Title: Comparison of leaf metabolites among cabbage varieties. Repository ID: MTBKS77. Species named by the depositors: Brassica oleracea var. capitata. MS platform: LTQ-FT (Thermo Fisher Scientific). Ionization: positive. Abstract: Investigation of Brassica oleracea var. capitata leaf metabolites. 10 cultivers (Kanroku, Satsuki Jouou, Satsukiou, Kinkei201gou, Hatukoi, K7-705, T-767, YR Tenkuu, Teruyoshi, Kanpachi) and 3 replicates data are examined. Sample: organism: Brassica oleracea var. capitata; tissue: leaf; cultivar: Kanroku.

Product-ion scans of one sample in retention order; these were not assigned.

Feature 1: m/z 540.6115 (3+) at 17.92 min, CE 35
strong (>30%): 305.049 427.323 435.833 481.666 509.279 523.267 525.655 582.746 736.373 737.030 750.677
medium (5-30%): 491.603 494.399 634.588

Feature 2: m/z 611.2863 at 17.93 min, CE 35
strong (>30%): 397.272 398.245 448.241 449.252 578.240
medium (5-30%): 195.114 366.216 368.321 369.358 399.324 436.228 437.210 450.273 579.289

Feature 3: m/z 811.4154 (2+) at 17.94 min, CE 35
strong (>30%): 680.155 736.342 737.068
medium (5-30%): 665.792 666.599 681.033 722.705 788.151 794.042 1065.573 1164.500 1165.559 1221.589 1222.635

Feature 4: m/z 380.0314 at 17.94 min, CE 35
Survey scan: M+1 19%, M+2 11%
strong (>30%): 311.974

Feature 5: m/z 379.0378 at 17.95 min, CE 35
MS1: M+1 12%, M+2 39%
strong (>30%): 309.998 310.967

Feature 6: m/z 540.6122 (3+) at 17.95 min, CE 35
strong (>30%): 280.745 305.010 347.266 394.607 456.505 479.249 494.158 509.609 511.612 515.134 523.127 736.514 788.364 1119.728

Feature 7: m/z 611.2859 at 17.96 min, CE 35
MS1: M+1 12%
strong (>30%): 397.254 398.278 448.262 449.219 450.252 578.261
medium (5-30%): 195.125 196.145 366.246 369.248 399.226 436.279 437.220 579.306

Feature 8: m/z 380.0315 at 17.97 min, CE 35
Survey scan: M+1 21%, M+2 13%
strong (>30%): 311.924

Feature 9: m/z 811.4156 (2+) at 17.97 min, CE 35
strong (>30%): 680.471 736.725
medium (5-30%): 666.198 679.771 722.727 728.031 737.518 788.189 788.926 793.332 794.020 1164.573 1165.516 1222.607

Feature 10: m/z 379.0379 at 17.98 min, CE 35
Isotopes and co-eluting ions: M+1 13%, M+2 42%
strong (>30%): 310.028 310.973

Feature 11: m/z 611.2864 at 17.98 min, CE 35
strong (>30%): 397.278 398.264 448.224 449.220 578.252
medium (5-30%): 195.042 196.146 366.199 369.195 399.287 436.309 437.224 450.230 579.277

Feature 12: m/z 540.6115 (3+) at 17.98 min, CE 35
strong (>30%): 305.258 331.282 482.880 484.147 736.379 758.325
medium (5-30%): 275.211 314.426 316.606 393.948 425.129 481.413 522.136 523.223

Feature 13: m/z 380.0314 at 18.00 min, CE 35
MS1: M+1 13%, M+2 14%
strong (>30%): 311.965

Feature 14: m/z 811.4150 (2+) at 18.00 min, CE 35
strong (>30%): 679.769 680.453 736.295 737.032
medium (5-30%): 666.109 722.632 788.103 793.640 1065.502 1066.457 1164.571 1165.549 1221.605 1222.598

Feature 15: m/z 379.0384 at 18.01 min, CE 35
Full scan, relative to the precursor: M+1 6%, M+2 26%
strong (>30%): 309.988 310.970

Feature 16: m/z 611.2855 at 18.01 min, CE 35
strong (>30%): 397.281 398.308 448.302 449.198 578.233
medium (5-30%): 195.091 236.252 366.227 369.230 399.344 436.288 437.228 450.197 579.323

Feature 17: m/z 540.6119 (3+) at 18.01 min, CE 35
strong (>30%): 525.947 736.478 737.083
medium (5-30%): 394.571 399.043 413.946 459.271 507.143 519.247 523.147 573.651 676.911 713.580 802.316

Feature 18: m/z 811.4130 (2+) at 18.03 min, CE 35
strong (>30%): 680.159 736.656
medium (5-30%): 666.161 680.983 722.651 737.489 788.190 793.270 1065.535 1164.570 1165.600 1221.536
weak (<5%): 1066.535 1222.698

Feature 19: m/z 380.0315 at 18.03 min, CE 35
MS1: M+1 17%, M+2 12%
strong (>30%): 311.972

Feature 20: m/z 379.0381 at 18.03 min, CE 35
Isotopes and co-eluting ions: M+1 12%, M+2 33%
strong (>30%): 309.976 310.945

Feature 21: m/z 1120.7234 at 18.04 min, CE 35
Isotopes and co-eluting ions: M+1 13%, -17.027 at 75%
strong (>30%): 570.248 878.034 889.642 990.168 1010.203 1016.229 1076.694 1093.776
medium (5-30%): 671.212 790.286 910.911 970.139 1062.528 1089.967

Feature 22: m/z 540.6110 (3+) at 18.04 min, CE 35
strong (>30%): 330.149 394.168 515.043 522.351
medium (5-30%): 245.168 393.181 402.210 487.529 547.431 647.829 718.383 736.392 870.813 992.839

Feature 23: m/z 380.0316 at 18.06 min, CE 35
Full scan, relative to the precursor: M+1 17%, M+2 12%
strong (>30%): 311.931

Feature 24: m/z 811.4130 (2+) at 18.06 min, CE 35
strong (>30%): 680.071 736.283 737.035
medium (5-30%): 666.082 681.010 722.640 788.081 789.018 793.192 801.867 1065.502 1164.519 1165.557 1221.518

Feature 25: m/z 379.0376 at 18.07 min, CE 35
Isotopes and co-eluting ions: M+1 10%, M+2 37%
strong (>30%): 309.969 310.947

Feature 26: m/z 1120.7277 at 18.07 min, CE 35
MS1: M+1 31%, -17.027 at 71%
strong (>30%): 514.039 889.963 990.089 1062.366 1093.737
medium (5-30%): 566.290 777.924 876.094 898.226 982.232 988.245 1007.530 1025.801 1102.978

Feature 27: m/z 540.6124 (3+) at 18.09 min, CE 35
strong (>30%): 305.042 359.145 375.937 394.184 403.431 491.281 609.558 618.009 680.010 718.525 736.544
medium (5-30%): 231.348 408.336 497.476

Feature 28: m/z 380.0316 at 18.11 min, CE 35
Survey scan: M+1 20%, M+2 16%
strong (>30%): 311.916

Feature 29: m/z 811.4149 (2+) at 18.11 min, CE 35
strong (>30%): 680.604 736.656
medium (5-30%): 666.150 679.829 723.140 737.457 787.887 788.547 793.218 1065.463 1164.582 1165.552 1221.640 1222.624

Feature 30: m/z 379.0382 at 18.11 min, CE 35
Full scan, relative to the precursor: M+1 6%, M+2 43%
strong (>30%): 310.046 310.982

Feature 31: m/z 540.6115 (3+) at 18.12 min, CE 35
strong (>30%): 194.725 245.283 358.063 385.662 419.034 441.345 459.350 491.446 522.165 522.990 566.815 736.095 754.713
medium (5-30%): 246.383

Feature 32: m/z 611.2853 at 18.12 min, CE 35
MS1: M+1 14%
strong (>30%): 397.222 398.199 448.253 449.224
medium (5-30%): 195.100 365.199 366.216 369.266 399.238 436.250 437.216 450.211 578.279 579.224

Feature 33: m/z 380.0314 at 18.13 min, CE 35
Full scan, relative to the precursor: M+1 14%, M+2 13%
strong (>30%): 311.919

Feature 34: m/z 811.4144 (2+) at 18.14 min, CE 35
strong (>30%): 680.507 736.359 737.020
medium (5-30%): 666.192 679.818 722.690 788.572 793.202 794.026 1066.502 1164.521 1165.550 1166.566 1222.558

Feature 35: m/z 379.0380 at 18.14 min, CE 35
strong (>30%): 310.141 311.028

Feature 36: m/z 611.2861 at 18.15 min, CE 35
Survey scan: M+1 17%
strong (>30%): 397.285 398.242 448.279 449.253 578.269
medium (5-30%): 195.057 196.151 366.217 369.208 399.213 436.186 437.227 450.215 579.258

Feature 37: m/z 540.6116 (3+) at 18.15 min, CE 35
strong (>30%): 378.434 419.232 489.438 736.792
medium (5-30%): 209.489 339.979 385.582 466.804 496.273 511.627 521.367 596.315 738.049 969.641

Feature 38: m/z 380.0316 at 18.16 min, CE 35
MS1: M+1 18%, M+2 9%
strong (>30%): 311.924

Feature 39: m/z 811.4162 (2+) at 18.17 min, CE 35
strong (>30%): 680.437 736.685
medium (5-30%): 666.127 679.782 722.728 737.402 787.931 788.652 793.191 793.990 1066.598 1164.573 1165.584 1222.671

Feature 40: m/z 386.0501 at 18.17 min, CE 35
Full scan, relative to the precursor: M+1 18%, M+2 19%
strong (>30%): 256.956
medium (5-30%): 209.119 240.082 310.977
weak (<5%): 367.997

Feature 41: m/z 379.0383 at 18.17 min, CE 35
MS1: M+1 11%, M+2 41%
strong (>30%): 309.979 310.962

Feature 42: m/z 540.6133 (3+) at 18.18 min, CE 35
strong (>30%): 217.057 370.025 377.386 378.375 386.492 418.996 439.864 496.392 498.220 508.370 522.535 653.238 736.433
medium (5-30%): 459.263

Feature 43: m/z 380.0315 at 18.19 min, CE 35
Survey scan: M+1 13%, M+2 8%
strong (>30%): 311.961

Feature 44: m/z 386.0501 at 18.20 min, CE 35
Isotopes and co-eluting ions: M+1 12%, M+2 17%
strong (>30%): 257.007
medium (5-30%): 209.013 239.963 311.081
weak (<5%): 368.112

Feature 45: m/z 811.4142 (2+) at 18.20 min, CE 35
strong (>30%): 680.154 736.704
medium (5-30%): 666.107 681.098 722.372 723.203 728.060 737.562 788.166 794.061 1065.524 1164.699 1165.573 1221.620

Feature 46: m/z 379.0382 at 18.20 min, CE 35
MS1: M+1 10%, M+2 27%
strong (>30%): 309.992 310.960

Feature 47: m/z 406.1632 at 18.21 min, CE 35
strong (>30%): 259.139
weak (<5%): 388.216

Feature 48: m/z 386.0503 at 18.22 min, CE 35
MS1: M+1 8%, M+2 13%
strong (>30%): 256.962
medium (5-30%): 209.080 240.003 310.971
weak (<5%): 368.197

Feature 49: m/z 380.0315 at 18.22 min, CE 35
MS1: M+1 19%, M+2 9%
strong (>30%): 311.929

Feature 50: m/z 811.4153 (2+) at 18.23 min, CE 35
strong (>30%): 680.137 736.692 737.462
medium (5-30%): 666.122 680.897 722.682 787.865 788.539 793.104 793.999 1066.506 1164.583 1165.538 1222.513

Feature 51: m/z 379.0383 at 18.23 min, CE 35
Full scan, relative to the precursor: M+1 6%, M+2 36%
strong (>30%): 309.987 310.973

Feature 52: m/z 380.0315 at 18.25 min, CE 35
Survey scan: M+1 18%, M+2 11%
strong (>30%): 312.001

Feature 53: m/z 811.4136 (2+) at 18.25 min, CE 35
strong (>30%): 680.515 736.631
medium (5-30%): 666.195 679.836 722.718 737.461 787.826 788.584 793.237 1065.576 1164.597 1165.659 1221.594 1222.513

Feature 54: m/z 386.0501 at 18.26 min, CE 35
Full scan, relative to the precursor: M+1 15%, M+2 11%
strong (>30%): 257.007
medium (5-30%): 209.081 239.979 311.035
weak (<5%): 326.258 368.149

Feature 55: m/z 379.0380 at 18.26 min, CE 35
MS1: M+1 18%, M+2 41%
strong (>30%): 309.977 310.971

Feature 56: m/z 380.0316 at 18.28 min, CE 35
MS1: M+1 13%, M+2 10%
strong (>30%): 311.950

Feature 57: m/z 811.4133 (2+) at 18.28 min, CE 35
strong (>30%): 680.141 736.439 737.112
medium (5-30%): 666.206 680.950 722.829 788.206 794.021 802.142 1065.533 1066.455 1164.549 1165.542 1222.623

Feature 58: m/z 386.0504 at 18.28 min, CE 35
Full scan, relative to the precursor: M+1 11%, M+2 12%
strong (>30%): 257.007
medium (5-30%): 208.999 239.999 311.019 326.094
weak (<5%): 327.119

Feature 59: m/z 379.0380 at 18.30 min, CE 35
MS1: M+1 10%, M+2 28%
strong (>30%): 310.163 311.019

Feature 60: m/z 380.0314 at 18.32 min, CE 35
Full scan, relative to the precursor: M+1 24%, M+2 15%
strong (>30%): 311.902

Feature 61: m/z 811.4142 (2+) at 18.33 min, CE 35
strong (>30%): 680.509 736.643
medium (5-30%): 666.065 679.816 722.667 737.482 787.930 788.596 793.201 801.767 1065.501 1164.559 1165.553 1221.672

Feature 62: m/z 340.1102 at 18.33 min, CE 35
strong (>30%): 147.018 148.041
weak (<5%): 119.124 299.093 322.165

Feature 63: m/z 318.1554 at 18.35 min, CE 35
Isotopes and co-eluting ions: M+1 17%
strong (>30%): 144.171 158.181 175.136 258.106 300.142 301.121
medium (5-30%): 157.182 201.188 240.140
weak (<5%): 112.135 139.153 239.202 259.172 283.216

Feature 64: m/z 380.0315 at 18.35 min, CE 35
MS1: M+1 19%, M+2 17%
strong (>30%): 311.941

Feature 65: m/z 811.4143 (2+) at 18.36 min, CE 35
strong (>30%): 679.804 680.504 736.300 737.041
medium (5-30%): 666.115 722.653 788.160 793.268 801.825 1065.403 1164.520 1165.593 1221.643 1222.686

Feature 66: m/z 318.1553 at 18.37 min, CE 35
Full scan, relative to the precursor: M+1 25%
strong (>30%): 144.121 175.128 300.146 301.095
medium (5-30%): 157.175 201.143 258.122 259.145
weak (<5%): 139.136 283.141

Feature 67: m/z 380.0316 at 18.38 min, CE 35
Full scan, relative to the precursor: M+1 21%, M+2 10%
strong (>30%): 311.913

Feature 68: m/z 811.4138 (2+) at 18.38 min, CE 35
strong (>30%): 680.132 736.605
medium (5-30%): 666.011 680.951 722.746 737.474 788.131 793.657 801.800 1065.554 1066.573 1164.483 1165.531 1221.568

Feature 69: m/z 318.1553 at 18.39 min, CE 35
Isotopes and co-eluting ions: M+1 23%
strong (>30%): 144.154 158.135 175.160 258.081 300.132 301.232
medium (5-30%): 157.123 201.054 259.193
weak (<5%): 112.134 140.049 161.122 240.161 283.072

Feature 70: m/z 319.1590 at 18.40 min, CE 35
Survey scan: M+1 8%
strong (>30%): 158.132 175.163 300.116 301.125
medium (5-30%): 144.108 145.132 157.184 258.130 259.146 302.096
weak (<5%): 201.165 239.241 240.236 283.204

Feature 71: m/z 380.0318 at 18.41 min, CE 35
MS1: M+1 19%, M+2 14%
strong (>30%): 312.022

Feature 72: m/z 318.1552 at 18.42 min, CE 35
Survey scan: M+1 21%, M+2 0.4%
strong (>30%): 158.137 175.175 300.170 301.223
medium (5-30%): 144.152 157.182 201.208 258.164
weak (<5%): 112.143 130.077 240.201 259.217 283.164 283.966

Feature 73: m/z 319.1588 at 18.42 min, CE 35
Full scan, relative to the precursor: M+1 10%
strong (>30%): 158.165 175.158 300.245 301.223 302.285
medium (5-30%): 144.111 159.167 240.220 258.227 259.270
weak (<5%): 112.130 201.142 239.278

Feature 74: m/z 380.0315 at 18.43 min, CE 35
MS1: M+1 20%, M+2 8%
strong (>30%): 311.893

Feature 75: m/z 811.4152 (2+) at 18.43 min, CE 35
strong (>30%): 680.067 736.414 737.037
medium (5-30%): 666.052 680.967 722.689 787.865 788.617 793.556 1065.465 1066.487 1164.552 1165.605 1221.592

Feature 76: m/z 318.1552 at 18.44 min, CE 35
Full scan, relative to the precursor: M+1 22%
strong (>30%): 158.153 175.153 300.134 301.182
medium (5-30%): 157.104 258.070
weak (<5%): 112.112 115.114 116.076 201.229 239.120 259.120

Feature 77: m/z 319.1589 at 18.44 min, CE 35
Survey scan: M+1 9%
strong (>30%): 144.097 158.120 175.191 300.171 301.149 302.130
medium (5-30%): 145.152 157.182 159.132 176.176 201.201 240.182 258.064 259.129

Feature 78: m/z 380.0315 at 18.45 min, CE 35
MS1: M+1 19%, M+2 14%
strong (>30%): 311.919

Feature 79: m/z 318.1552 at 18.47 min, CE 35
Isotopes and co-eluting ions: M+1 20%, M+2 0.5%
strong (>30%): 144.139 158.168 175.138 300.083 301.208
medium (5-30%): 157.109 240.199 258.120
weak (<5%): 201.130 259.262 282.799

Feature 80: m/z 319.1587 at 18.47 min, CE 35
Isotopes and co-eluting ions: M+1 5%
strong (>30%): 158.164 175.160 300.243 301.186 302.231
medium (5-30%): 144.137 145.176 157.185 176.198 240.168 258.149 259.161
weak (<5%): 112.091 201.228

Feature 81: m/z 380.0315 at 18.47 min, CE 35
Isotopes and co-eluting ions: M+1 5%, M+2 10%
strong (>30%): 311.950

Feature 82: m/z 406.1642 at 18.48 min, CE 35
strong (>30%): 259.128
medium (5-30%): 277.048 388.153
weak (<5%): 313.238

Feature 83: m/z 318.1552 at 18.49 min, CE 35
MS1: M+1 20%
strong (>30%): 158.111 175.175 300.128 301.189
medium (5-30%): 157.096 201.214 258.055
weak (<5%): 239.280 240.181 258.947 283.189

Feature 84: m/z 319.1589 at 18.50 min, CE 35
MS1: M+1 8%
strong (>30%): 144.122 158.187 175.122 300.189 301.146 302.164
medium (5-30%): 145.134 157.204 159.207 176.218 201.164 258.132 259.148
weak (<5%): 240.147

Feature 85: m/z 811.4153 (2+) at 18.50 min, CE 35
strong (>30%): 680.475 736.687 737.448
medium (5-30%): 666.167 679.826 722.773 727.975 788.262 788.979 1065.497 1066.508 1164.538 1165.601 1222.523

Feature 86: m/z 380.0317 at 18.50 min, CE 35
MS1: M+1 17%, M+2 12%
strong (>30%): 311.934

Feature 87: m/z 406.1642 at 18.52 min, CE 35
strong (>30%): 259.101
medium (5-30%): 277.090 388.128
weak (<5%): 285.099 313.116

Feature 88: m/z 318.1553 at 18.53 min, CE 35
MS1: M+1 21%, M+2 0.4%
strong (>30%): 158.101 175.152 300.173 301.245
medium (5-30%): 144.073 157.163 201.065 258.150
weak (<5%): 112.115 239.248 259.227 283.066

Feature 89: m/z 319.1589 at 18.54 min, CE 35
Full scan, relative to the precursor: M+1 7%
strong (>30%): 158.158 175.162 300.154 301.145
medium (5-30%): 144.140 157.179 159.209 201.103 258.120 259.171 302.123
weak (<5%): 239.200 240.189 283.074

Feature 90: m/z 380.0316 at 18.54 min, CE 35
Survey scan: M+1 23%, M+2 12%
strong (>30%): 311.906

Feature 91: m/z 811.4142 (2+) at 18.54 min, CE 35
strong (>30%): 680.119 736.627
medium (5-30%): 666.166 680.893 722.696 737.472 788.200 788.933 793.556 1065.472 1164.566 1165.616 1221.589 1222.532
